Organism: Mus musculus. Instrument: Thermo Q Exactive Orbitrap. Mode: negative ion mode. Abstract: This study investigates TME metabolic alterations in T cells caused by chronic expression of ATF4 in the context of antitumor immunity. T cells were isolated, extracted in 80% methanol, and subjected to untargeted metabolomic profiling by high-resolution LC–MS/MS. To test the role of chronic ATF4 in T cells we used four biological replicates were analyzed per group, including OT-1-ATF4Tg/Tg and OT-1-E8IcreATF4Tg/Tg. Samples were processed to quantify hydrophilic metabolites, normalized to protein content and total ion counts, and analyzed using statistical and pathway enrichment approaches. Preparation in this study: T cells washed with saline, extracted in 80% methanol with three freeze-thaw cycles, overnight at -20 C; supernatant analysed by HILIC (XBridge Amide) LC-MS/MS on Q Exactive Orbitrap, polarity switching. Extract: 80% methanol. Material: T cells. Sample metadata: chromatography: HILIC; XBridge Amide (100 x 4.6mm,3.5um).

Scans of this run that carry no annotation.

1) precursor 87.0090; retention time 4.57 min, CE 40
65.6872 : 9; 68.8694 : 7; 80.9707 : 8; 87.0090 : 100

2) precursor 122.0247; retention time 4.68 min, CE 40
73.0298 : 6; 77.0398 : 23; 78.0353 : 37; 78.0432 : 100

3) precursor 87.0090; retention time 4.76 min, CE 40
57.6752 : 10; 59.6478 : 10; 59.7000 : 10; 61.8648 : 11; 65.3570 : 10; 70.0652 : 13; 87.0089 : 100

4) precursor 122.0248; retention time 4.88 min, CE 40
77.0398 : 18; 78.0352 : 55; 78.0431 : 100

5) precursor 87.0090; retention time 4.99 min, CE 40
55.2389 : 7; 55.2846 : 7; 67.5266 : 9; 87.0090 : 100

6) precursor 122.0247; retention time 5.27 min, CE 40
77.0398 : 21; 78.0351 : 100; 78.0431 : 81; 106.8656 : 6; 122.0246 : 20

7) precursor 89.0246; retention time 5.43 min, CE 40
53.4791 : 2; 89.0247 : 100

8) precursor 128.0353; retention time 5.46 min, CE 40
115.9829 : 3; 128.0353 : 100

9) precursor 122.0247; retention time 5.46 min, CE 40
75.9453 : 4; 77.0399 : 9; 78.0351 : 100; 78.0429 : 46; 122.0245 : 28

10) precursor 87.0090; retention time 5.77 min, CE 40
54.2552 : 8; 59.0137 : 10; 64.5861 : 10; 87.0089 : 100

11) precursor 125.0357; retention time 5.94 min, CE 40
51.1193 : 5; 60.3052 : 4; 74.4007 : 4; 77.0024 : 5; 81.2714 : 6; 84.3820 : 5; 89.0246 : 21; 125.0358 : 100

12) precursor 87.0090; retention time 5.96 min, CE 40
51.3626 : 7; 52.1822 : 7; 55.7502 : 7; 59.0137 : 13; 69.4033 : 8; 87.0090 : 100

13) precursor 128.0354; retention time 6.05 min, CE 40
85.0664 : 5; 111.0451 : 9; 128.0355 : 100

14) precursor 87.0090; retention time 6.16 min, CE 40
50.4007 : 11; 66.8449 : 11; 72.7202 : 15; 72.7478 : 13; 73.4540 : 13; 87.0090 : 100

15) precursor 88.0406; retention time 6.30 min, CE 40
59.0136 : 3; 71.0102 : 3; 71.0137 : 15; 88.0406 : 100

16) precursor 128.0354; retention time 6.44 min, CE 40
51.8818 : 2; 59.2369 : 2; 67.5443 : 2; 79.4713 : 3; 83.3834 : 2; 101.0415 : 2; 104.8362 : 3; 112.6103 : 3; 121.4904 : 3; 124.4295 : 3; 128.0354 : 100

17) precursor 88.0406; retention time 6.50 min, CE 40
54.9826 : 3; 59.0132 : 2; 59.0626 : 2; 71.0139 : 15; 88.0406 : 100

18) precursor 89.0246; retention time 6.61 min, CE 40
87.0092 : 2; 89.0246 : 100

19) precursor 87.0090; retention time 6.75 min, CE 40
51.7572 : 7; 61.8304 : 8; 87.0090 : 100

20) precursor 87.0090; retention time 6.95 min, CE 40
50.4843 : 7; 56.6697 : 6; 70.9462 : 8; 76.8017 : 6; 87.0090 : 100

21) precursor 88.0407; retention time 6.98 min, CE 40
71.0138 : 28; 78.0407 : 4; 88.0406 : 100

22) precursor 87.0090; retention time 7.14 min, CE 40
53.6237 : 5; 79.8633 : 5; 87.0090 : 100

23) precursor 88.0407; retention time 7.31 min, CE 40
59.0137 : 7; 71.0139 : 65; 72.9931 : 5; 88.0407 : 100

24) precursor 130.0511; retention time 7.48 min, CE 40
54.9350 : 69; 78.0948 : 83; 85.0664 : 100; 122.0098 : 83

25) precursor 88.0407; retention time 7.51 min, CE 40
59.0137 : 5; 71.0139 : 44; 72.9929 : 4; 75.9165 : 2; 88.0406 : 100

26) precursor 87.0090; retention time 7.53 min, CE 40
57.1855 : 10; 68.5369 : 9; 74.6872 : 10; 76.4449 : 9; 87.0090 : 100

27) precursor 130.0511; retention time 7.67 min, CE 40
50.4506 : 43; 76.7323 : 62; 85.0660 : 100

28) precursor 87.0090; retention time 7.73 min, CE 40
65.2828 : 7; 83.5678 : 9; 87.0090 : 100

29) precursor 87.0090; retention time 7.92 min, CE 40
57.3877 : 7; 62.5275 : 8; 76.2728 : 10; 87.0090 : 100

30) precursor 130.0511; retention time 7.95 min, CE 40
71.5588 : 44; 81.3232 : 49; 85.0661 : 100; 88.8496 : 57; 110.6376 : 47; 125.0347 : 64

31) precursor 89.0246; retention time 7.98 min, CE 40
51.5941 : 2; 56.4536 : 2; 57.5835 : 2; 71.0140 : 3; 87.0082 : 2; 89.0247 : 100

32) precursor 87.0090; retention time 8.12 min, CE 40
64.2713 : 10; 73.3866 : 10; 73.8037 : 9; 74.2063 : 9; 80.3094 : 10; 87.0089 : 100

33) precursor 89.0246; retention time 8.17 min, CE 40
54.5367 : 2; 61.8455 : 2; 71.0141 : 4; 89.0247 : 100

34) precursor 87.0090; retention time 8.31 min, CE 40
58.2646 : 8; 60.9345 : 8; 61.3961 : 9; 87.0090 : 100

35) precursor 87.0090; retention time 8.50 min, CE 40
50.2106 : 7; 58.2654 : 7; 58.4103 : 8; 61.7809 : 8; 74.4471 : 7; 77.5308 : 9; 83.3179 : 9; 87.0089 : 100

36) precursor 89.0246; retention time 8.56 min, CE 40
50.0081 : 2; 55.6483 : 2; 64.7451 : 2; 68.5789 : 2; 83.8583 : 2; 89.0247 : 100

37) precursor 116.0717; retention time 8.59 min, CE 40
73.0291 : 3; 116.0717 : 100

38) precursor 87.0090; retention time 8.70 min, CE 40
52.5110 : 7; 57.1701 : 8; 59.0137 : 8; 64.1368 : 7; 64.8485 : 7; 67.8736 : 7; 78.5783 : 7; 87.0091 : 100

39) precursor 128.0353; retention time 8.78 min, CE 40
69.6873 : 3; 128.0355 : 100

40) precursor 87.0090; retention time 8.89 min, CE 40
51.0432 : 8; 51.9676 : 7; 52.0057 : 7; 58.9530 : 8; 60.0441 : 8; 87.0089 : 100

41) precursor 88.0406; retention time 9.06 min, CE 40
59.0136 : 5; 70.1025 : 2; 71.0139 : 25; 88.0406 : 100

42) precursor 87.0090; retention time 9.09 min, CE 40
58.7632 : 8; 80.7159 : 9; 87.0089 : 100

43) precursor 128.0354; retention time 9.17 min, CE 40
55.7648 : 3; 59.2771 : 4; 59.9334 : 3; 61.0842 : 4; 128.0354 : 100

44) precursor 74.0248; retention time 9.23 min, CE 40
57.9932 : 8; 74.0248 : 100

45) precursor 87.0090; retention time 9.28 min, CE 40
55.9823 : 7; 56.6411 : 7; 57.8426 : 8; 66.3909 : 9; 74.0600 : 7; 87.0088 : 100

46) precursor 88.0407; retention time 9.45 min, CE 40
59.0138 : 7; 65.9060 : 1; 71.0138 : 28; 72.9934 : 1; 88.0407 : 100

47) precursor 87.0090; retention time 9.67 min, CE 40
60.9563 : 10; 73.2286 : 9; 79.3299 : 9; 83.6070 : 10; 87.0090 : 100

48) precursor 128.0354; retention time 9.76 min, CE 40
93.3500 : 3; 98.7590 : 3; 102.8474 : 3; 128.0353 : 100

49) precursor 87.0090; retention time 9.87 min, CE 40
51.4563 : 8; 54.5563 : 10; 56.7953 : 9; 58.7062 : 9; 59.6436 : 8; 60.0789 : 8; 62.3401 : 7; 64.3902 : 8; 72.3267 : 8; 77.5448 : 10; 87.0089 : 100

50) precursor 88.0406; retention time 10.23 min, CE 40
59.0137 : 5; 64.0891 : 2; 67.0414 : 1; 71.0139 : 18; 88.0406 : 100

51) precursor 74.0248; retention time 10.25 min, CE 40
57.9932 : 2; 59.7222 : 1; 62.2699 : 1; 65.2448 : 1; 74.0248 : 100

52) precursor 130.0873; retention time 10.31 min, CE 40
85.0663 : 3; 88.2524 : 3; 130.0873 : 100

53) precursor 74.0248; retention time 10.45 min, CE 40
57.9932 : 2; 67.5137 : 2; 74.0249 : 100

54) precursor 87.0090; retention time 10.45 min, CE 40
50.6530 : 7; 58.8947 : 6; 72.7694 : 8; 74.8316 : 8; 87.0089 : 100

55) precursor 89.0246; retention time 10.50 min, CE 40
50.8612 : 2; 71.0138 : 3; 84.4335 : 2; 89.0246 : 100

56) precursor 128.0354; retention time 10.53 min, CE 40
80.4937 : 3; 128.0354 : 100

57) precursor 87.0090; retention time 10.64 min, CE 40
66.0352 : 8; 70.0959 : 9; 87.0089 : 100

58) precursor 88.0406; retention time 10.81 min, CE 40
59.0137 : 4; 71.0138 : 15; 72.9931 : 2; 88.0406 : 100

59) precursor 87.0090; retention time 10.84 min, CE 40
57.3559 : 9; 57.4194 : 8; 59.0135 : 11; 75.7160 : 9; 87.0089 : 100

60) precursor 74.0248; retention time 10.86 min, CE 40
57.9931 : 4; 74.0248 : 100

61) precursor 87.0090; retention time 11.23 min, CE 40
62.0643 : 9; 70.9672 : 8; 80.0122 : 12; 87.0089 : 100

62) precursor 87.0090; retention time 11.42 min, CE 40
72.3961 : 7; 75.3017 : 7; 75.8233 : 7; 84.1505 : 7; 87.0089 : 100

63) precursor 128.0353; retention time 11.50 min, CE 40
55.9873 : 3; 112.1456 : 4; 128.0353 : 100

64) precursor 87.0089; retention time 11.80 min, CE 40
56.1986 : 7; 56.2958 : 7; 70.2058 : 8; 78.6094 : 8; 87.0090 : 100

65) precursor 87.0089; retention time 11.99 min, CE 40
51.5103 : 7; 52.2680 : 8; 54.3582 : 7; 59.8996 : 8; 72.2834 : 12; 87.0090 : 100

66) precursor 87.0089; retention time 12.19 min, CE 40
69.8100 : 12; 87.0091 : 100

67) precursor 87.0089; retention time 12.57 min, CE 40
52.9492 : 15; 56.9380 : 18; 56.9921 : 16; 87.0090 : 100

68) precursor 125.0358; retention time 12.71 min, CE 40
57.9179 : 10; 60.9958 : 10; 89.0248 : 21; 95.0334 : 14; 125.0357 : 100

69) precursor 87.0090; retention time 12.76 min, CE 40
51.8824 : 11; 54.2256 : 13; 55.5054 : 13; 74.6555 : 18; 87.0091 : 100

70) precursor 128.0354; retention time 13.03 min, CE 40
55.8903 : 3; 60.4962 : 3; 74.2840 : 4; 106.3332 : 4; 128.0354 : 100

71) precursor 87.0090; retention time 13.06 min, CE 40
53.2179 : 7; 63.4677 : 8; 63.9430 : 9; 70.6367 : 8; 75.7449 : 8; 87.0089 : 100

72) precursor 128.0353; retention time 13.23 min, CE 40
57.9555 : 3; 72.6288 : 3; 128.0354 : 100

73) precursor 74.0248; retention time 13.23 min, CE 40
57.9932 : 6; 74.0248 : 100

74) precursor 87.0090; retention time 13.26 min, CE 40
55.7206 : 9; 55.8233 : 10; 59.5302 : 10; 66.4538 : 10; 68.3105 : 11; 70.9479 : 11; 74.3665 : 12; 87.0090 : 100

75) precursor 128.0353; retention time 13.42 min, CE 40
65.3079 : 3; 65.3235 : 3; 65.3269 : 3; 65.7528 : 4; 84.7207 : 3; 90.0878 : 4; 99.6226 : 3; 119.3774 : 4; 128.0353 : 100

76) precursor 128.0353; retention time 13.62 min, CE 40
53.6672 : 3; 59.5873 : 3; 75.8445 : 4; 82.4069 : 3; 89.7692 : 3; 128.0353 : 100

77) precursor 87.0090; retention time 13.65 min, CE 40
59.0137 : 9; 79.0056 : 12; 87.0089 : 100

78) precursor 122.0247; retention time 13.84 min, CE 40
78.0351 : 100; 122.0247 : 31

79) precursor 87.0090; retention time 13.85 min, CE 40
52.9046 : 8; 68.0472 : 9; 75.0253 : 10; 87.0090 : 100

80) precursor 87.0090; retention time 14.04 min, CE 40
50.1431 : 8; 51.3191 : 9; 55.7174 : 11; 55.9179 : 10; 62.6459 : 8; 64.2605 : 10; 75.4986 : 9; 87.0090 : 100

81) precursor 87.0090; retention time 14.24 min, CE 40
56.1362 : 8; 60.5255 : 8; 65.3139 : 8; 67.7751 : 8; 70.3427 : 8; 72.2540 : 9; 87.0090 : 100

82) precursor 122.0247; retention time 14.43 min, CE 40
78.0351 : 100; 122.0248 : 32

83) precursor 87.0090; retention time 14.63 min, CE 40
56.1830 : 8; 61.6049 : 11; 71.4968 : 8; 87.0090 : 100

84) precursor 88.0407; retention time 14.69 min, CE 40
59.0135 : 4; 71.0139 : 20; 72.9931 : 2; 81.9972 : 1; 88.0406 : 100

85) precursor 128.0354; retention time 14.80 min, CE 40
54.7623 : 3; 67.4748 : 3; 79.1422 : 3; 87.3546 : 3; 106.2290 : 3; 124.8149 : 3; 128.0354 : 100

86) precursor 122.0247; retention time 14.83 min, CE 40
78.0351 : 100; 122.0248 : 24

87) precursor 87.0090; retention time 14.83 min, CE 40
60.8444 : 8; 81.5764 : 10; 87.0089 : 100

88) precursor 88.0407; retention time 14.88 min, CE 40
59.0136 : 5; 71.0139 : 18; 88.0407 : 100

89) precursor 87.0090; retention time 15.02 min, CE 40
52.2616 : 8; 57.0981 : 8; 71.9088 : 11; 72.8033 : 8; 79.9276 : 9; 87.0089 : 100

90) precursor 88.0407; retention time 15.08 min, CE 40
59.0137 : 4; 68.0069 : 1; 71.0139 : 16; 88.0406 : 100

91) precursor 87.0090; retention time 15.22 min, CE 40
61.4935 : 11; 63.4501 : 8; 75.8216 : 10; 87.0090 : 100
